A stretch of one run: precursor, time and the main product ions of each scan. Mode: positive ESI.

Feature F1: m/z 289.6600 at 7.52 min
81.069(19)
83.087(9)
86.093(18)
95.083(17)
110.107(12)
116.986(10)
162.950(10)
166.027(9)
169.021(10)
170.914(25)
178.921(19)
180.956(19)
184.073(24)
186.134(9)
192.958(8)
198.960(9)
226.959(9)
228.811(11)
228.974(15)
237.999(17)
240.102(100)
252.034(9)
252.956(10)
256.005(11)
258.009(11)
258.162(9)
269.966(9)
272.985(28)

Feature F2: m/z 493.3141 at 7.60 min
86.098(1)
104.105(5)
124.999(3)
184.074(19)
185.081(1)
196.178(1)
287.145(1)
478.326(1)
491.256(1)
491.325(1)
493.313(100)

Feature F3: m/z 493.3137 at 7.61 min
104.106(15)
122.048(1)
124.998(7)
133.108(1)
184.072(22)
243.121(1)
258.109(1)
322.163(1)
367.100(1)
381.183(1)
413.874(1)
478.329(2)
479.356(1)
493.313(100)

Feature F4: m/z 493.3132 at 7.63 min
104.108(24)
105.111(5)
125.000(7)
184.072(100)
493.316(83)

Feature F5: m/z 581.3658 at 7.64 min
104.106(21)
130.997(10)
144.112(9)
149.100(10)
193.120(8)
229.925(8)
237.084(8)
243.110(8)
289.156(11)
297.124(18)
298.100(8)
303.096(10)
365.134(13)
384.274(10)
391.139(9)
441.241(11)
500.787(10)
504.924(8)
505.085(11)
505.731(9)
540.177(11)
542.240(11)
555.299(11)
561.363(9)
565.290(10)
567.320(14)
579.817(9)
581.372(100)

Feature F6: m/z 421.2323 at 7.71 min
121.101(6)
147.080(4)
161.134(4)
164.949(5)
173.133(5)
198.976(4)
203.037(6)
223.136(6)
237.031(4)
249.010(5)
285.107(6)
292.105(5)
295.109(4)
315.167(6)
321.144(11)
339.217(13)
375.206(5)
383.210(4)
389.260(7)
401.137(5)
405.260(4)
419.129(11)
419.181(100)
419.327(6)
421.236(97)

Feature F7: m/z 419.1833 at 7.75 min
86.097(20)
104.910(15)
109.099(14)
123.047(10)
124.048(12)
151.148(11)
155.009(11)
210.962(10)
235.200(14)
247.275(10)
271.122(10)
284.163(24)
311.239(11)
321.144(11)
335.261(11)
339.221(33)
345.263(16)
359.300(11)
361.705(18)
367.197(35)
375.212(11)
382.269(19)
400.282(19)
408.766(13)
416.771(11)
416.806(10)
417.310(23)
419.182(100)

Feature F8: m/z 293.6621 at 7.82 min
83.081(27)
86.097(25)
104.109(28)
112.990(23)
131.002(47)
137.135(26)
147.118(24)
159.123(39)
162.945(25)
163.022(29)
165.029(32)
177.125(24)
178.944(28)
179.104(26)
180.957(34)
183.910(28)
184.044(41)
184.070(100)
190.048(26)
198.971(26)
205.197(26)
217.020(26)
224.101(23)
240.097(68)
241.128(25)
273.162(28)
273.885(29)

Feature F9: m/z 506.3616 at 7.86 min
104.107(100)
109.070(8)
125.000(46)
131.083(13)
140.155(8)
168.991(11)
174.029(9)
184.071(85)
240.096(22)
243.174(8)
258.130(11)
261.144(10)
289.177(16)
320.230(9)
337.186(13)
345.210(9)
358.224(8)
385.218(10)
403.779(9)
405.260(12)
451.230(9)
487.334(9)
491.377(14)
495.390(9)
503.350(26)
504.328(19)
504.357(18)
506.363(100)

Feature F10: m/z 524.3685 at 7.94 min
104.106(19)
125.001(7)
184.072(100)
185.075(12)
198.981(5)
211.002(5)
357.236(5)
521.284(5)
521.339(8)
522.356(40)
524.370(22)

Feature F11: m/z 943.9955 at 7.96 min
83.062(14)
104.090(16)
104.110(20)
110.069(15)
126.093(17)
155.027(15)
157.102(14)
175.041(16)
184.077(16)
219.004(15)
232.940(15)
265.141(18)
267.192(15)
280.858(15)
306.091(14)
330.066(16)
464.963(16)
485.821(15)
507.293(18)
511.282(14)
514.902(17)
536.180(16)
565.303(15)
588.298(15)
613.283(16)
640.429(15)
658.313(22)
943.995(100)

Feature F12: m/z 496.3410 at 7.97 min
87.093(17)
97.100(10)
104.109(47)
105.113(10)
124.997(12)
163.014(10)
166.060(14)
184.072(100)
185.078(14)
189.042(12)
213.137(12)
229.072(10)
229.175(10)
247.205(10)
264.099(10)
267.216(13)
276.968(13)
329.954(12)
353.293(13)
373.171(11)
398.318(10)
458.339(11)
477.312(11)
478.351(10)
493.314(38)
494.312(19)
494.365(43)
496.343(78)

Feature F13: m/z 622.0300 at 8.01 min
140.996(3)
149.946(3)
161.138(3)
186.963(3)
212.923(5)
245.940(6)
246.917(3)
248.914(4)
267.941(3)
289.940(3)
291.943(3)
309.951(4)
321.211(6)
329.960(4)
331.952(4)
336.943(3)
349.967(4)
361.311(3)
393.971(7)
477.983(4)
507.255(3)
540.007(12)
546.344(3)
602.353(4)
620.369(3)
620.401(3)
620.448(4)
622.028(100)

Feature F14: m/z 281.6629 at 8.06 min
86.095(22)
97.098(11)
99.023(10)
104.110(15)
109.101(11)
112.990(9)
118.921(10)
136.929(10)
137.095(8)
154.024(16)
154.940(19)
157.099(9)
158.039(10)
168.041(12)
170.085(10)
180.957(10)
181.024(7)
184.072(79)
188.964(10)
205.086(8)
213.185(8)
223.125(8)
235.171(8)
240.098(100)
241.108(15)
255.132(7)
270.172(12)
277.182(9)

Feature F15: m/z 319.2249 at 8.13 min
98.974(9)
105.069(10)
109.104(11)
131.083(12)
136.932(22)
137.135(9)
163.146(12)
199.145(11)
201.077(8)
205.156(11)
226.193(11)
245.095(9)
257.147(10)
257.245(5)
266.136(13)
287.133(14)
301.115(8)
307.665(10)
317.205(11)
317.245(15)
319.227(100)

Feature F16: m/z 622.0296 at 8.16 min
104.107(6)
151.073(8)
175.080(4)
184.076(12)
186.963(5)
201.090(4)
225.929(4)
252.941(4)
254.935(5)
260.180(4)
265.018(7)
283.021(10)
289.945(5)
309.955(7)
341.307(13)
393.973(5)
413.971(6)
429.345(7)
443.252(12)
476.006(4)
499.833(4)
510.789(6)
540.000(19)
545.446(4)
558.000(4)
573.404(4)
620.396(6)
622.026(100)

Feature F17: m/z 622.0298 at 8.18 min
121.065(4)
123.995(4)
166.042(4)
184.072(21)
195.002(4)
208.933(4)
214.936(5)
227.931(9)
252.953(4)
253.970(4)
254.922(4)
256.035(4)
283.012(4)
290.928(5)
291.938(4)
310.944(5)
320.679(4)
329.956(4)
341.302(6)
349.966(5)
393.960(6)
409.165(4)
464.200(4)
477.998(4)
540.006(12)
558.047(5)
619.284(5)
622.031(100)

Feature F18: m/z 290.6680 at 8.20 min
93.067(5)
107.085(11)
118.919(10)
132.009(15)
136.937(10)
180.957(45)
184.073(100)
186.077(23)
210.967(35)
223.996(15)
239.110(12)
240.067(9)
258.009(14)
270.963(14)
274.960(9)

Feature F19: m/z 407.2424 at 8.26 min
104.105(3)
131.087(3)
150.027(3)
167.043(3)
167.105(5)
173.135(6)
184.073(7)
193.165(3)
204.136(3)
233.199(3)
235.098(10)
257.122(3)
264.278(3)
290.918(4)
295.197(3)
298.139(4)
341.263(3)
347.216(11)
352.057(3)
355.195(3)
367.318(3)
374.275(3)
387.324(13)
389.309(3)
391.226(3)
405.196(5)
405.250(7)
407.243(100)

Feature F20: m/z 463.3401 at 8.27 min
95.082(10)
119.089(8)
136.934(6)
137.096(8)
139.113(6)
165.093(5)
169.046(7)
172.956(7)
201.127(6)
203.139(6)
223.066(7)
227.235(6)
240.149(7)
244.162(6)
246.043(6)
313.223(9)
316.999(9)
331.187(8)
356.227(6)
399.334(6)
405.294(7)
427.324(6)
429.326(7)
446.326(6)
446.408(8)
460.311(9)
461.318(11)
463.337(100)

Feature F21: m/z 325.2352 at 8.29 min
95.007(21)
119.084(10)
123.119(13)
141.129(13)
145.067(15)
147.116(20)
150.975(12)
166.086(12)
172.990(18)
177.052(11)
178.056(14)
180.960(25)
184.074(19)
190.902(18)
199.032(13)
203.022(12)
215.060(10)
231.139(12)
233.230(10)
255.128(14)
267.123(21)
303.185(16)
305.142(9)
309.171(11)
315.141(13)
322.820(10)
323.252(16)
325.238(100)

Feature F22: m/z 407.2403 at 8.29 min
77.008(9)
87.044(9)
133.100(10)
151.149(10)
184.080(22)
220.124(14)
233.151(10)
262.255(10)
269.160(10)
282.855(8)
300.675(8)
314.139(10)
323.220(10)
340.226(8)
347.219(26)
349.156(9)
363.326(10)
369.175(10)
379.248(8)
389.226(14)
389.336(11)
390.247(13)
391.190(13)
396.327(8)
405.088(9)
405.297(19)
405.337(8)
407.245(100)

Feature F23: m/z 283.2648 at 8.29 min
83.084(70)
85.066(66)
86.094(98)
86.105(100)
95.084(62)
109.106(68)
118.919(60)
121.103(100)
125.048(66)
125.135(80)
136.930(94)
149.134(70)
153.128(48)
158.129(48)
158.963(58)
168.151(84)
177.168(72)
180.959(56)
182.054(56)
183.176(72)
184.066(50)
191.120(64)
202.099(44)
222.095(36)
227.209(62)
265.251(72)
281.133(86)

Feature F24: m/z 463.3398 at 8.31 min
97.099(26)
121.102(24)
131.084(18)
156.027(25)
158.069(22)
165.093(100)
166.091(27)
174.141(19)
175.145(17)
185.093(23)
188.112(20)
188.156(19)
201.157(18)
201.930(18)
209.140(20)
277.217(32)
323.233(20)
367.101(21)
383.306(22)
411.314(19)
419.250(18)
427.343(22)
429.340(23)
430.351(18)
434.246(23)
445.322(19)
447.366(22)
461.331(53)

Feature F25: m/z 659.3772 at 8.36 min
80.947(10)
104.107(10)
156.075(10)
164.116(11)
184.049(9)
197.084(10)
217.060(14)
262.000(10)
306.963(13)
319.216(10)
339.178(10)
360.238(16)
371.139(11)
419.254(11)
438.673(13)
478.288(14)
483.342(32)
484.351(16)
487.285(16)
504.315(12)
513.292(9)
528.350(9)
576.733(9)
597.445(10)
598.366(12)
622.761(9)
656.378(15)
659.380(100)

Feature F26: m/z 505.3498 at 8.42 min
102.092(6)
125.062(9)
155.105(8)
179.065(7)
181.025(6)
195.147(7)
247.168(10)
249.116(6)
340.249(8)
367.226(6)
400.269(7)
405.221(6)
423.200(12)
423.245(21)
439.233(7)
441.248(8)
443.351(7)
445.238(7)
453.359(6)
460.354(8)
467.246(7)
471.352(6)
491.371(10)
501.354(7)
502.185(6)
502.326(11)
503.333(70)
505.355(100)

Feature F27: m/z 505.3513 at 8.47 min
86.095(11)
104.106(100)
124.999(25)
166.062(5)
181.024(10)
184.072(65)
240.099(6)
489.363(5)
503.330(12)
505.352(41)

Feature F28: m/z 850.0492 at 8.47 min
104.106(11)
129.069(8)
129.103(6)
184.074(28)
211.925(7)
253.163(8)
293.897(8)
304.991(7)
359.954(7)
431.953(11)
477.333(9)
487.336(9)
510.253(7)
510.330(7)
523.950(6)
532.405(8)
563.956(8)
570.598(8)
581.460(8)
635.990(7)
675.980(11)
693.976(7)
766.528(9)
782.554(8)
807.998(100)
809.013(34)
809.087(8)
850.039(48)

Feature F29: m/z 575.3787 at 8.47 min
137.135(3)
147.115(3)
158.974(3)
177.135(3)
184.074(4)
248.902(3)
274.858(3)
304.087(3)
309.165(3)
313.021(3)
405.198(3)
423.758(3)
439.124(3)
464.338(3)
473.344(3)
515.305(4)
517.364(13)
518.388(5)
519.301(6)
522.338(3)
539.260(3)
558.345(3)
566.250(3)
572.367(5)
572.472(4)
573.322(4)
573.380(5)
575.376(100)

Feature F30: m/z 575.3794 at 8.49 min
116.991(4)
124.999(8)
140.048(4)
146.973(6)
151.008(3)
184.074(15)
296.247(4)
337.178(6)
341.207(5)
344.268(4)
345.144(4)
371.193(4)
409.316(4)
429.171(4)
454.749(4)
469.686(4)
517.385(10)
518.371(5)
529.293(4)
529.333(4)
535.332(5)
536.339(8)
537.380(5)
539.003(6)
572.365(10)
573.301(6)
573.386(16)
575.379(100)

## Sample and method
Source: Homo sapiens
MS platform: maXis 4G
Preparation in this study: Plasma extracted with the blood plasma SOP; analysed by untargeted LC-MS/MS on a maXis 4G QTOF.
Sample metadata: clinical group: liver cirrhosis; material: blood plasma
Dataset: Nobel twin study blood plasma
Tags: blood, serum, twins, NAFLD, Cirrhosis
